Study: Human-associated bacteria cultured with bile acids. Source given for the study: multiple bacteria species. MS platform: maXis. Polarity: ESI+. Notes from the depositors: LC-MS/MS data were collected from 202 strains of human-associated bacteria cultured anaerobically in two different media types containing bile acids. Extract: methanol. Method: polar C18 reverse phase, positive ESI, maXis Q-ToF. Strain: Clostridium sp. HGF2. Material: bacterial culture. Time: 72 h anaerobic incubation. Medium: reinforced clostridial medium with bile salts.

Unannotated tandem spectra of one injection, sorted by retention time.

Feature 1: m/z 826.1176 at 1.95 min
146.060 4
188.071 35
189.076 6
205.096 16
206.098 2
622.029 100
623.029 15
624.035 4

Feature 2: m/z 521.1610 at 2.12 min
129.103 9
146.028 100
147.078 25
197.101 9
214.093 9
217.065 30
223.073 11
227.103 9
241.086 10
244.129 27
245.058 39
246.137 8
259.093 25
283.147 9

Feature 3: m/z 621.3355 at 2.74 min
116.072 17
200.140 16
215.141 100
217.134 66
233.097 18
245.130 84
261.093 17
263.141 20
308.198 21
358.145 14
360.192 45
477.990 16
540.009 45
558.022 15

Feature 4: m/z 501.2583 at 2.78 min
86.098 11
133.063 10
136.077 14
155.083 14
183.150 22
213.087 25
230.114 100
231.117 21
233.130 12
240.171 10
252.134 11
261.124 10
337.223 20
365.218 15

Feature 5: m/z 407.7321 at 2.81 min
86.098 17
114.093 17
128.108 45
147.078 53
169.136 21
197.128 14
212.129 13
227.104 19
227.176 42
244.131 100
245.133 27
255.173 37
287.197 33
352.223 15

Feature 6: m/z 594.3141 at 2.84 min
86.097 14
101.072 7
245.114 100
246.117 9
279.173 10
289.154 5
307.171 5
342.185 22
427.268 6
455.267 20
456.269 7
472.293 9
583.325 30
584.323 11

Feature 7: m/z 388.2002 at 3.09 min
171.151 100
172.155 44
297.143 49
300.092 22
311.144 36
320.147 29
346.675 40
347.173 23
361.660 57
367.137 24
368.675 69
369.167 43
376.163 37
384.669 34

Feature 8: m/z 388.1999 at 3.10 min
120.082 13
171.151 100
199.146 16
297.143 14
300.100 14
320.144 21
342.184 11
346.677 19
347.176 15
359.670 13
361.662 16
368.669 45
369.174 23
384.664 20

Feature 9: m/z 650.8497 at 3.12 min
120.083 8
173.133 18
183.150 9
201.124 30
213.088 16
230.114 100
231.119 11
245.130 12
300.193 30
337.226 25
365.220 24
594.326 15
595.325 11
609.342 14

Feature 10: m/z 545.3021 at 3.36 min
86.097 25
136.075 25
173.129 100
201.121 34
217.134 36
229.155 87
261.122 28
286.180 25
300.191 21
301.201 26
383.227 61
428.680 45
429.185 27
436.197 19

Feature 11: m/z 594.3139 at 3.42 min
86.097 15
101.068 8
120.082 10
148.061 12
242.152 10
245.115 100
246.118 18
342.184 53
427.277 11
455.260 17
472.290 9
555.330 17
583.325 37
584.322 10

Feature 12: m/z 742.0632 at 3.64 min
86.096 22
155.117 10
183.110 16
200.141 100
227.100 14
228.133 12
284.161 10
633.688 14
633.992 11
666.012 13
666.365 21
666.700 16
667.019 12
667.357 12

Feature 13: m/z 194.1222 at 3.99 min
82.065 6
88.952 6
98.060 11
107.051 58
112.920 6
113.998 9
120.083 6
135.045 100
141.143 9
146.978 8
160.077 8
170.988 5
178.905 9
180.903 5

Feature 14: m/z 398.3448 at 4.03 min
115.960 24
165.144 11
206.932 8
216.998 11
245.855 11
247.903 10
265.107 9
287.994 11
319.927 13
322.156 11
328.989 12
366.863 10
386.263 11
398.344 100

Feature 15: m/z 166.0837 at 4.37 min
84.961 100
88.910 7
95.051 10
103.054 15
107.052 8
120.082 23
122.083 5

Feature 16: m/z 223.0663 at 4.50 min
84.960 16
97.971 14
135.048 18
141.104 17
164.917 13
182.108 15
191.002 37
200.956 18
207.030 88
208.035 14
209.013 100
214.892 13
218.031 15
218.997 14

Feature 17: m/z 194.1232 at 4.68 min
81.072 7
91.056 8
92.062 8
99.968 8
107.051 53
109.055 13
116.989 5
118.966 8
132.953 6
133.101 5
135.045 100
154.011 5
183.021 8
194.122 7

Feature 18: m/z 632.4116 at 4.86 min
245.154 5
337.253 5
355.264 100
356.267 30
357.269 3
373.274 20
374.277 5
410.257 3
431.278 8
447.242 20
448.246 7
465.254 25
466.257 6
483.264 8

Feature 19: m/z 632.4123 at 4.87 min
337.256 3
355.265 100
356.268 30
357.272 5
373.275 18
374.282 4
429.236 2
431.278 6
447.243 15
448.246 5
465.253 28
466.257 7
483.264 6
484.268 2

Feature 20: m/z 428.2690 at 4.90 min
159.119 3
199.150 3
213.165 3
227.183 3
245.156 5
247.170 2
319.242 5
337.253 4
355.264 100
356.268 23
357.272 7
373.277 6
374.276 2
411.225 5

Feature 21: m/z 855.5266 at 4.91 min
353.154 8
355.266 25
431.277 17
447.240 72
449.241 9
453.250 10
453.281 8
454.258 14
465.253 87
468.258 9
484.267 14
492.190 10
651.888 11
855.524 100

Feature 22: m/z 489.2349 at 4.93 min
80.948 20
280.180 14
302.974 13
355.264 25
393.208 18
405.047 13
429.223 28
431.276 58
433.246 18
447.240 100
453.254 18
454.268 14
465.253 76
483.267 28

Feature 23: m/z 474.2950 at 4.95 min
147.119 8
157.101 10
355.264 65
356.268 10
417.249 9
431.279 100
432.289 16
435.254 10
437.241 6
447.242 19
448.236 15
449.291 9
465.253 26
466.250 12

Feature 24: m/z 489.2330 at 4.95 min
80.948 19
90.975 12
304.069 9
393.205 12
411.228 11
429.237 29
431.272 34
432.274 11
447.245 58
453.258 38
465.256 100
469.241 9
483.252 9
489.237 9

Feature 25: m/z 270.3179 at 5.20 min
84.960 8
148.066 6
167.023 5
171.995 7
186.221 80
186.944 7
189.983 6
220.934 6
220.959 6
224.924 6
228.931 5
254.249 7
268.299 6
270.319 100

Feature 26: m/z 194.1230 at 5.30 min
79.056 8
82.986 12
98.976 7
101.951 7
107.049 100
108.057 8
117.932 8
135.046 83
149.045 9
160.925 8
164.008 6

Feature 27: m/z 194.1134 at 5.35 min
77.037 7
81.070 6
107.051 60
120.007 6
124.987 11
134.928 6
135.045 100
136.050 23
139.049 7
140.031 7
150.879 8
167.028 7
171.029 7
183.997 7

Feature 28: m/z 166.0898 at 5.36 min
79.053 7
80.996 6
81.044 7
82.047 6
82.979 6
84.960 100
86.065 6
95.059 7
102.968 11
103.057 10
120.081 23
123.012 5
146.079 9
149.015 9

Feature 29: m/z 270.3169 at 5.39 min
102.128 5
114.129 1
184.205 3
186.223 26
187.230 2
270.317 100

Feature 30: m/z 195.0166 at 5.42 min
77.039 11
84.961 6
92.933 7
98.063 8
98.992 6
103.950 7
107.051 59
116.990 7
120.080 7
123.089 6
135.045 100
136.933 12
149.991 6
176.077 6

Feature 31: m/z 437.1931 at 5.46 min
142.940 14
149.008 6
182.944 7
202.146 8
236.977 7
241.120 6
261.140 10
276.936 7
282.887 10
303.120 12
310.916 8
312.858 7
336.110 11
437.197 100

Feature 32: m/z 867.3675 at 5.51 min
84.048 7
131.105 4
260.117 5
275.173 4
421.367 4
438.241 5
453.167 100
454.170 42
455.172 18
488.811 5
570.184 4
625.052 4
781.460 4
788.879 5

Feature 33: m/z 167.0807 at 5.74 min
77.039 10
84.960 100
91.053 10
98.058 8
105.049 6
107.057 12
109.999 13
129.987 8
139.012 8
149.029 7

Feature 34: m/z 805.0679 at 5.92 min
357.280 4
415.283 100
416.286 22
417.289 2
433.293 16
434.296 4
608.421 3
608.921 2

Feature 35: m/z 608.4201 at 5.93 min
149.134 3
195.138 4
339.270 5
357.280 100
358.283 38
359.284 6
412.273 5
431.248 14
432.255 3
449.258 25
450.260 7
467.270 16
468.276 4
608.424 4

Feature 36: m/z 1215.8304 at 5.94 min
431.255 4
437.265 8
823.539 100
824.543 52
825.544 12
826.550 3
829.556 14
830.556 3

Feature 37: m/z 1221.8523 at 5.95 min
437.264 52
438.265 12
439.274 2
757.515 2
823.540 9
824.541 24
825.543 25
826.545 7
827.534 10
828.540 3
829.556 100
830.557 42
831.561 15
832.555 3

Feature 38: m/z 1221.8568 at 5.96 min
437.264 67
438.267 12
439.276 4
775.534 3
823.539 4
824.539 20
825.552 18
826.551 3
827.545 4
828.537 4
829.554 100
830.556 33
831.567 12
832.558 4

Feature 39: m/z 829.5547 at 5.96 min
415.282 12
416.287 6
437.194 35
437.266 100
438.195 7
438.266 20
439.269 7
627.404 5
627.903 7
628.390 9
629.404 5
635.377 8
757.515 9
829.554 45

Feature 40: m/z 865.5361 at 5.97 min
80.949 18
179.952 6
437.268 42
455.278 8
456.288 6
469.335 6
473.238 100
474.247 15
475.235 34
476.237 8
554.384 7
633.218 6
709.811 6
780.062 8

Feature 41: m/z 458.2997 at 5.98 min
149.145 3
161.138 3
247.171 3
256.907 3
357.282 7
357.318 4
415.283 100
416.287 34
417.283 4
433.293 19
434.299 5
437.261 4
449.258 10
450.262 9

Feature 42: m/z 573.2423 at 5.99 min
203.085 10
237.009 12
304.912 12
308.175 12
357.281 18
389.136 11
416.295 11
432.265 11
437.216 11
437.268 100
438.270 32
467.300 12
477.724 11
545.185 11

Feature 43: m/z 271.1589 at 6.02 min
80.948 56
107.082 51
131.003 51
146.946 51
163.068 54
206.123 100
217.064 62
222.941 55
229.145 54
234.941 44
242.048 56
242.933 47
253.089 65
257.062 55

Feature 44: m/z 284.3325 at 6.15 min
80.947 5
82.945 10
97.969 8
105.068 7
116.963 5
128.958 11
138.036 9
201.139 10
225.889 8
234.936 6
241.143 8
282.282 4
284.334 100

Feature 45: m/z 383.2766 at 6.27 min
182.917 11
184.070 11
184.889 10
185.887 7
217.116 11
324.329 18
325.320 7
326.155 11
338.334 9
383.277 100

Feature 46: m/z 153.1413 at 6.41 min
79.938 9
81.070 10
82.066 9
93.044 6
95.043 12
96.081 9
107.064 10
109.076 18
111.090 9
134.849 8
153.140 100

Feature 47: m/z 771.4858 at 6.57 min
90.981 9
158.965 21
216.945 11
226.954 42
320.181 11
357.278 32
416.884 10
431.652 8
486.090 8
527.739 9
566.806 9
659.083 9
726.993 8
771.482 100

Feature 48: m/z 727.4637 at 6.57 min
164.925 7
200.151 13
200.954 8
315.187 7
320.862 13
321.873 10
387.250 6
388.845 8
442.309 9
456.835 8
459.692 11
481.224 9
621.167 7
727.461 100

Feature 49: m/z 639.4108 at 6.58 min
169.041 7
174.953 7
195.086 8
200.955 10
311.300 6
355.327 6
394.871 6
438.892 9
505.241 10
569.986 7
592.240 6
603.003 6
637.434 10
639.411 100

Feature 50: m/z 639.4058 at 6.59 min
95.087 4
106.965 4
134.018 4
156.077 4
174.974 5
200.950 6
209.045 6
228.901 4
230.959 4
250.253 4
300.917 4
404.079 3
435.323 5
639.411 100

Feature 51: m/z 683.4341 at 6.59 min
90.977 8
116.062 4
158.968 4
184.889 5
226.948 11
342.836 4
345.184 5
346.789 5
362.033 5
438.203 6
496.349 4
499.144 7
670.085 5
683.435 100

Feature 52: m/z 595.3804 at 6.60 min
150.017 4
184.891 9
185.891 4
200.952 14
226.949 11
252.875 19
262.859 4
269.012 4
320.867 5
341.044 4
453.269 4
592.388 4
593.354 6
595.380 100

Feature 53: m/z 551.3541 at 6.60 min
90.979 4
161.099 5
185.891 3
284.288 5
298.342 5
308.878 3
346.245 5
421.280 4
425.210 3
513.343 3
548.086 3
548.385 6
548.448 3
551.354 100

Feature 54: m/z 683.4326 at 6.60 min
154.063 11
230.115 8
252.871 9
259.156 7
266.995 9
280.917 7
319.156 7
346.150 12
346.236 7
355.286 9
478.792 10
615.008 7
638.187 7
683.433 100

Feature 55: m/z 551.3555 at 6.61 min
194.943 5
250.157 7
253.194 4
264.278 4
286.316 5
289.147 6
305.213 5
347.026 6
347.259 10
437.277 6
466.373 5
539.474 4
548.487 6
551.356 100

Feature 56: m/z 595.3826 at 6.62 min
148.058 5
165.076 7
169.087 5
184.891 26
226.952 5
234.904 8
252.879 7
254.866 5
283.260 5
311.288 5
320.865 6
469.266 6
490.313 5
595.381 100

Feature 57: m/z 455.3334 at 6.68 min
80.949 10
142.004 9
148.999 8
184.890 9
198.937 8
200.206 8
277.286 14
284.816 9
315.164 9
316.857 9
317.213 10
321.183 12
391.232 8
455.332 100

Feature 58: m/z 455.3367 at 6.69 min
90.979 11
101.942 9
158.960 10
184.889 31
200.199 11
314.092 9
382.349 11
415.281 14
415.827 7
416.282 11
418.357 5
422.183 21
440.215 10
455.335 100

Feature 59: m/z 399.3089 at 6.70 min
128.956 14
184.892 12
190.905 5
235.125 7
288.134 5
399.309 100

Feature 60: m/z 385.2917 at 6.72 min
157.099 8
181.107 13
184.894 19
185.896 5
210.058 8
223.104 5
304.075 12
307.110 8
316.198 6
341.157 7
343.217 7
382.356 6
385.292 100

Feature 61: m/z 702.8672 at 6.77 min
83.061 8
158.967 20
225.827 8
226.952 100
227.953 8
294.935 16
298.086 9
360.265 7
360.895 7
362.856 13
362.927 8
371.160 9
582.738 7
699.441 8

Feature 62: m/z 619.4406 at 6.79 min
200.952 11
216.915 12
331.958 26
338.348 15
393.971 21
394.003 11
413.987 20
415.981 12
455.988 25
475.997 11
477.991 41
540.009 100
558.019 41
619.442 93

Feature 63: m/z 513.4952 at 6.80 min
90.979 4
102.090 6
148.982 4
227.120 4
228.233 11
230.239 5
256.263 100
257.270 20
274.281 11
283.263 89
284.269 19
285.271 6
311.299 10
457.266 6

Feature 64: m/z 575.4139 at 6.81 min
90.976 11
103.985 7
158.966 7
185.892 7
196.098 9
226.948 7
274.182 6
297.129 6
313.043 7
406.264 6
406.862 5
507.266 5
550.311 8
575.415 100

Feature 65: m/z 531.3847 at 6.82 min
90.980 4
125.020 5
158.964 11
200.957 10
218.931 4
221.145 4
226.953 5
283.158 4
311.295 9
406.337 5
436.812 5
524.848 5
528.491 4
531.388 100

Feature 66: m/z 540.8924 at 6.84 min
90.976 10
158.966 8
184.888 5
200.953 100
256.264 10
257.268 8
264.268 9
282.289 8
283.263 9
284.302 10
310.834 5
311.295 23
538.510 7
538.584 5

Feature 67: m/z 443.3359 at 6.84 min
90.983 6
121.101 9
128.954 6
184.891 16
226.946 7
242.895 8
251.168 5
326.284 9
379.197 5
401.266 5
430.417 7
440.439 6
441.297 7
443.334 100

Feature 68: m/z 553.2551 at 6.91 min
90.978 8
109.107 5
128.952 3
158.965 5
181.083 4
280.998 3
281.133 4
286.317 4
419.176 9
549.655 3
550.630 54
551.359 5
551.632 42
553.256 100

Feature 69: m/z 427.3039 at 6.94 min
90.978 100
156.951 8
158.964 91
169.119 7
184.891 15
185.152 6
226.955 28
242.846 7
244.845 8
311.320 7
315.124 24
332.341 8
425.297 29
427.304 93

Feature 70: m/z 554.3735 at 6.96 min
90.979 13
123.043 10
158.966 20
211.035 10
216.920 33
226.955 47
298.214 12
438.271 10
485.279 10
487.303 11
550.636 25
551.629 66
552.644 11
554.372 100

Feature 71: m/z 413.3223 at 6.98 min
90.978 17
163.092 5
184.887 6
197.041 7
239.091 6
259.132 6
302.028 7
325.292 9
365.124 8
368.243 8
368.855 6
391.196 6
411.316 6
413.325 100

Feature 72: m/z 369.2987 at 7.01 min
119.011 7
179.072 6
184.894 4
185.881 4
201.007 5
210.946 6
300.119 4
301.192 5
324.330 8
327.040 5
369.297 100

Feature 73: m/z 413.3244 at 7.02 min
80.949 4
119.084 5
135.083 6
140.066 5
237.145 4
239.141 4
260.126 3
344.990 3
345.236 3
349.104 5
371.162 4
410.483 4
413.326 100

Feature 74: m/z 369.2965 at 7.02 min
86.095 15
95.085 14
151.019 7
184.886 21
185.889 7
186.915 7
200.209 11
222.158 6
229.104 8
281.164 9
283.142 7
326.077 8
340.049 7
369.295 100
